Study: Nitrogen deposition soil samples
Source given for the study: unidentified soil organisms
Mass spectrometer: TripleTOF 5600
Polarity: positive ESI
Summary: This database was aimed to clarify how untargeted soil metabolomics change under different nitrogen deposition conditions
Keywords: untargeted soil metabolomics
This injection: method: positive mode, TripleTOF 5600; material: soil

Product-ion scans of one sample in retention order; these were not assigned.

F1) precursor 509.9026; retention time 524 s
107.0491 71
119.0888 27
133.0616 121
145.0662 49
159.0844 51
163.0772 130
181.0821 44
256.2611 999
257.2653 98
325.1425 44

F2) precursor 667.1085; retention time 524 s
105.0674 61
121.1025 98
135.1227 35
158.0085 187
184.0771 81
256.2656 999
257.2686 143
386.3395 59
387.1757 59
411.8463 605
485.2260 263
535.2448 207
539.4980 69
545.2312 766
545.2588 591
545.2842 70
567.4546 497
573.2636 428
605.2951 220
649.4759 228

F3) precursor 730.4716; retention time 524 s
89.0588 25
121.0676 15
133.0651 23
147.0775 24
159.0766 42
163.0782 60
209.0985 19
237.1877 72
249.0883 11
256.2652 999
277.1254 56
289.2529 23
293.2289 34
299.2506 35
304.2595 47
325.1335 24
331.2756 164
431.3669 14
475.3185 233
475.3953 87
712.4759 54
712.6135 36
713.4489 54
713.5112 71

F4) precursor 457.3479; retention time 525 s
67.0584 9
69.0687 14
81.0692 31
83.0891 15
85.0664 5
95.0891 22
109.0961 18
121.1018 47
123.0783 6
125.0614 13
147.0792 7
175.1123 7
175.1477 22
185.1307 38
189.1623 8
193.1568 16
201.1247 16
203.1509 16
207.1322 16
283.2156 29
397.1802 45
403.3353 34
421.3374 12
439.2958 47
439.3467 101
439.3690 101
457.3486 999

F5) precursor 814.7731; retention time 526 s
184.0733 15
278.2450 378
279.2541 70
304.2612 999
305.2606 19
469.3220 48
559.5171 52

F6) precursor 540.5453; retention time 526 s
69.0737 20
71.0873 34
81.0689 24
84.0921 22
88.0749 19
89.0606 32
89.0781 19
95.0834 37
96.0888 29
97.1016 38
110.1113 22
111.1155 21
113.0898 24
114.0922 20
123.1115 57
125.0946 25
130.1206 36
163.1435 22
170.1593 19
212.2051 25
241.2727 35
248.2437 96
249.2524 126
256.2654 345
257.2670 448
258.2694 999
259.2737 267
266.2554 81
267.2615 33
282.2837 120
283.2820 339
283.3029 64
284.2845 408
285.2860 203
523.4115 39
523.4368 72

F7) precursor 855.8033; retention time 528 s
95.0873 11
149.1354 14
293.2636 102
293.7711 19
302.2750 48
395.3799 52
433.9029 426
434.3828 31
434.4096 139
442.9078 137
556.3858 26
574.4645 108
574.5316 999
575.0355 742
575.4551 19
575.5327 36

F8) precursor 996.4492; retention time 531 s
293.2637 89
434.4139 22
574.5353 999
575.0305 337
715.4150 306
715.4453 28
739.5708 127
739.6137 170
961.6714 129
979.6652 244
979.6873 472

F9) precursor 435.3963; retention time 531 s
56.0516 13
67.0557 28
69.0713 106
81.0704 21
93.0720 11
109.1012 42
137.0988 81
154.1214 999
171.1483 983
207.0723 50
435.4021 181

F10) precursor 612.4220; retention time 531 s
83.0858 51
84.0859 10
95.0838 55
97.1001 110
98.9878 45
107.0495 12
109.1045 47
121.0636 18
123.1201 50
133.0661 77
147.0812 14
147.1240 14
149.1327 27
163.0765 93
165.1612 14
181.0843 45
247.2471 70
251.2039 53
265.2500 172
265.2694 36
282.2801 999
313.2769 129
339.1814 21
451.3818 47
559.4237 79
559.4507 106
577.4465 121

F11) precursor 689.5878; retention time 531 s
71.0888 24
81.0183 51
136.0744 66
151.0908 35
206.1512 121
221.1723 418
221.1857 272
250.1790 999
266.1662 92
266.1846 46
362.2908 268
390.3656 111
406.2784 113
408.3002 114
408.3157 340
408.3307 85
671.3802 73

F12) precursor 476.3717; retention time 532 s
59.0762 27
69.0757 74
81.0717 128
83.0504 49
83.0890 113
89.0601 50
93.0686 34
107.0875 55
109.1037 56
116.9687 374
133.1053 41
134.9770 82
145.1017 43
177.1059 47
191.1081 74
195.0356 999
195.1163 174
239.1689 27
381.3160 243
423.3473 146
427.3206 73
441.3257 149

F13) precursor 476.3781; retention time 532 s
67.0587 118
107.0869 74
116.9636 39
116.9700 117
134.9776 292
175.1080 95
195.0377 999
313.2737 127
381.3166 561
423.3403 74
459.3134 77

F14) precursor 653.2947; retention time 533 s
133.1005 121
152.1440 103
198.1485 29
263.2502 102
280.2617 105
304.2572 182
355.0793 79
372.1667 303
507.2756 47
535.2578 48
535.2784 169
579.2661 956
599.4260 154
599.4572 999
600.4413 103
617.4622 156
617.5956 52
653.3011 852

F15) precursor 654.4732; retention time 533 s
81.0725 43
105.0702 44
107.0499 118
131.0488 54
133.0647 453
135.0805 72
145.0644 109
147.0815 310
149.0949 52
159.0790 45
163.0748 366
163.1456 52
165.0889 86
173.0807 63
181.0856 303
207.1008 120
219.1089 113
223.1356 103
237.1083 51
239.1127 107
247.2409 142
249.1471 124
265.2514 209
267.1592 89
277.1246 67
282.2816 999
283.2788 48
313.1363 76
313.1493 72
331.1500 43
355.1858 45
373.1881 366
373.2548 74
618.6169 53
637.3998 48
637.4955 66

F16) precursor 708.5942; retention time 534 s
69.0698 21
83.0844 19
133.0978 24
147.1135 15
159.1121 26
173.1373 19
184.0743 28
187.1473 17
239.1688 19
243.1740 19
257.1939 20
265.2502 17
267.1728 27
282.2802 250
285.1870 45
327.2577 22
367.2488 16
367.2881 24
381.3176 89
381.3541 32
391.2925 57
391.3470 41
391.3994 25
408.3458 25
409.2815 42
409.3130 999
409.3627 59
409.4176 25
426.3400 17
427.1818 26
427.2903 43
427.3219 412
427.3519 400
628.5139 31
673.4625 54
690.5590 82

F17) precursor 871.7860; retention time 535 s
135.1104 30
282.2732 135
306.2865 73
308.7365 274
309.2379 999
309.7408 197
334.2438 29
336.2001 67
337.2057 38
339.2070 53
352.2419 49
352.2512 29
377.3210 141
409.3274 63
409.3491 284
410.3521 400
449.3657 77
449.3837 88
449.8718 877
450.3767 386
450.8722 77
543.4082 36
572.4329 130
589.4061 126
589.5484 38
590.0090 57
590.3889 25
590.4112 63
590.4479 278
590.5081 838
591.0102 531
591.5090 114
617.4895 39
619.4970 26
853.6358 46
853.6738 76

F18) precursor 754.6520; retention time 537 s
111.1163 11
121.1050 38
123.1177 11
133.0979 12
177.1628 18
201.1580 15
205.1926 15
217.1567 30
219.1770 31
247.2473 22
265.2614 17
282.2842 89
283.2795 32
313.2681 24
363.3216 46
417.2121 14
437.3640 134
455.3683 999
473.2826 76
473.3043 15
473.3393 52
701.5008 18
701.5850 27
736.5660 19
736.6044 37
754.6484 99

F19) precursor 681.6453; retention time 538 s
100.1130 45
147.1258 10
157.1037 22
282.2731 13
354.2601 11
364.3567 109
381.3812 349
382.3372 11
399.3049 54
400.3018 11
627.6121 10
628.4368 11
645.6262 999
646.4415 11
646.4911 16
646.6360 16
663.5538 11
663.6306 179
663.6618 43
664.4655 14
681.6491 386

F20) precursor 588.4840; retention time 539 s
69.0710 28
81.0700 32
83.0870 41
95.0869 68
97.1011 27
123.1186 62
133.0981 54
189.1635 46
207.1709 61
225.1912 84
253.1786 57
264.2692 239
265.2488 73
265.2666 33
273.2562 30
276.1960 56
282.2791 278
291.2746 54
294.2156 54
299.2374 70
300.2762 47
300.2966 78
305.2625 78
306.2759 47
328.3072 32
493.3578 80
516.4310 61
534.4365 62
534.4647 150
552.4587 441
552.4999 43
553.4745 32
570.4641 999
570.5311 32
571.3846 33
588.4781 575

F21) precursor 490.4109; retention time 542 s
57.0719 12
67.0565 18
71.0866 19
81.0705 24
83.0857 20
85.1025 13
93.0722 16
95.0858 35
97.0632 12
97.1025 30
109.1011 22
111.0817 19
121.1024 24
125.0924 15
135.1170 29
139.1108 12
147.1156 19
149.1327 26
153.1282 26
163.1498 25
203.1795 40
219.2053 12
233.2266 19
317.3161 75
327.2857 11
327.3011 28
335.3310 32
345.3075 47
363.3269 146
381.3149 12
381.3403 147
437.3606 569
453.9528 18
455.3700 999
455.4123 25
473.4012 17

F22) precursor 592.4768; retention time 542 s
81.0703 24
83.0849 17
85.1043 13
95.0877 27
109.0995 21
111.0821 13
111.1171 15
135.1218 29
167.1429 13
205.2010 12
284.2851 26
345.3679 15
363.3686 46
373.3495 24
391.3569 121
409.3680 67
427.3890 30
465.3788 16
465.3987 85
483.4072 114
483.4338 97
539.4326 154
557.3933 15
557.4387 999
558.4250 10
574.4510 31
575.2842 30
592.4777 10

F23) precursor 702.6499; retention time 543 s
105.0702 33
117.0704 17
145.1078 12
197.1230 11
270.1969 10
301.2443 11
321.2792 14
355.2952 32
356.3036 35
367.3070 32
384.3265 289
385.3145 39
385.3323 179
386.3408 89
401.3543 187
402.3541 200
403.3525 22
403.3614 19
403.3779 31
649.5218 16
664.5796 18
666.6013 999
667.4484 12
667.6118 266
684.6053 107
684.6367 20
685.6036 58
685.6281 58

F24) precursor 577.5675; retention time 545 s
67.0574 25
71.0871 30
81.0701 41
83.0854 59
93.0666 21
95.0867 39
97.0671 18
97.1020 34
107.0847 21
109.1009 43
111.1163 23
121.1000 38
123.1193 28
125.0933 16
135.1186 32
139.1116 56
149.1318 31
157.1001 32
177.1611 19
205.1947 26
209.2040 16
247.2403 74
261.2623 23
265.2498 62
270.2801 131
273.2528 18
273.2690 18
279.2687 91
282.2798 677
291.2626 75
296.2983 255
308.3063 54
397.3452 999
397.3895 22
415.3568 74
542.4353 25

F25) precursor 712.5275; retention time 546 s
93.0741 11
105.0727 6
121.0966 6
125.0948 13
137.1342 13
147.1173 42
159.1230 14
179.1787 8
187.1437 8
201.1660 8
225.1592 17
255.2069 27
351.2702 43
361.2983 33
377.3284 11
507.3934 39
641.5200 145
658.5149 59
659.4442 22
659.4923 88
676.5639 179
677.5121 134
695.4565 30
712.5375 999

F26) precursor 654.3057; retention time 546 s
71.0893 21
80.0521 44
81.0711 33
83.0871 22
88.0734 12
91.0514 12
95.0907 24
107.0490 57
107.0568 38
107.0868 51
133.0656 212
147.0792 179
151.1472 60
155.1024 61
159.0802 31
163.0772 234
282.2762 370
289.1763 83
313.2712 109
397.3456 98
441.3883 103
451.3387 26
547.3773 86
601.4526 60
601.4785 90
619.4069 92
619.4316 137
619.4600 473
636.4376 124
636.5248 31
636.5712 93
654.3021 999

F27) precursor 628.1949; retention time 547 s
73.0488 102
145.0260 11
147.0641 27
149.0470 20
177.0556 28
207.0332 106
221.0838 11
223.0629 241
266.9992 268
281.0514 271
297.0805 69
324.9948 27
339.0362 31
341.0173 234
355.0700 999
359.0317 25
371.1006 731
389.1189 20
407.3585 18
429.0871 136
445.1227 165
575.4816 13
593.4749 13
593.4973 11
628.1885 22

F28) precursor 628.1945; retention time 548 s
73.0481 94
147.0633 39
149.0437 28
207.0324 125
221.0878 19
223.0638 268
235.1294 11
265.0210 23
266.9986 324
269.2153 16
281.0513 339
285.0103 21
297.0818 70
340.9975 25
341.0214 129
355.0691 999
359.0197 11
371.1003 693
389.1072 26
429.0942 135
439.3662 10
445.1185 189
577.1058 21
593.1557 12
593.4164 18
593.4639 12

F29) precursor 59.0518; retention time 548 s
41.0447 24
42.0126 166
43.0208 999
44.0292 53
53.0094 33
54.0106 11

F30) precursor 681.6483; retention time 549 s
100.1133 60
173.1283 10
265.2577 15
364.3625 103
381.3835 381
645.5790 51
645.6238 999
646.5112 25
663.4585 15
663.4841 15
663.6343 267
681.6500 491

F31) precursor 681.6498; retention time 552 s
100.1121 52
364.3560 111
381.3832 359
645.6253 999
646.6284 23
663.6351 281
681.6478 405

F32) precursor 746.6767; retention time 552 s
131.0847 14
355.2980 37
367.2990 15
384.3253 384
401.3517 334
665.5952 999
666.5956 26
683.6037 210
693.6247 13
701.6178 435
702.6159 22
723.5987 388
746.6786 64

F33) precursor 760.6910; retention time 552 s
353.2823 11
355.2964 31
367.3021 33
384.3251 308
401.3506 261
665.5901 999
666.5943 34
683.6017 197
701.6152 531
702.6343 10

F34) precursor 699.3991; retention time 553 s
86.0975 28
95.0855 23
105.0687 64
117.0706 24
119.0847 24
123.1170 30
131.0855 42
185.1280 24
253.1902 32
279.2105 22
281.1693 28
313.2744 50
363.2938 34
367.2979 26
382.3140 179
384.3217 422
399.3339 181
400.3226 74
401.3484 212
555.4236 32
645.5546 34
645.5965 28
645.6330 34
646.4723 29
646.5308 34
663.5035 46
663.5782 999
664.5067 64
681.4019 47
681.4551 23
681.5057 44
681.6003 674
682.4031 53
682.5175 53
682.5416 32
684.4709 23

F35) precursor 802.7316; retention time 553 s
102.1280 999
384.3151 112
385.3289 129
386.3392 49
401.3485 91
402.3539 85
403.3445 65
605.4794 68
665.5824 151
665.5984 49
665.6266 57
666.6026 238
667.5764 98
667.5991 337
681.6360 50
681.6719 38
683.5921 46
685.6203 142
701.5951 93
701.6161 151
703.6220 194
703.6495 54
731.5919 36
749.5425 44
749.5953 32
752.5190 32
754.5262 80
755.5625 72
756.5433 137
757.5196 97
766.6015 32
767.4778 61
767.5482 41
767.5612 45
785.6253 33
802.7343 881

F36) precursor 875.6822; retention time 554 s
100.1136 11
116.9670 25
179.1090 12
195.0358 203
251.1997 11
349.1948 17
364.3544 62
381.3818 125
395.3566 19
412.3560 19
413.3489 21
463.3565 18
490.2166 10
645.6265 961
646.6358 68
663.6390 376
666.5941 12
681.6476 999
681.6960 65
804.5613 15
822.5579 10
822.6040 18
840.5761 29
857.4993 15
857.5984 17
858.6171 17

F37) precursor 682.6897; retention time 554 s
100.1125 58
101.1155 13
364.3573 38
365.3615 110
381.3835 160
382.3862 449
628.6183 19
646.6284 999
647.6353 14
664.6403 329

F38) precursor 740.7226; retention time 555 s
100.1120 25
364.3588 75
381.3801 447
645.6266 999
646.6239 34
663.6354 259
663.6946 17
681.6470 784
681.7006 34
682.6392 16
722.5810 15
726.6288 29

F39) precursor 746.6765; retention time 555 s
131.0851 19
355.3021 44
367.3000 32
384.3251 420
401.3521 367
663.5193 13
665.5970 999
666.5959 30
683.6104 213
701.6167 468
723.6002 448
746.6861 34

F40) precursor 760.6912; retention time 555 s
117.0704 11
131.0866 10
355.3000 38
367.3087 16
384.3266 304
401.3538 281
665.5974 999
666.6055 40
683.6055 212
683.6432 42
701.6193 546
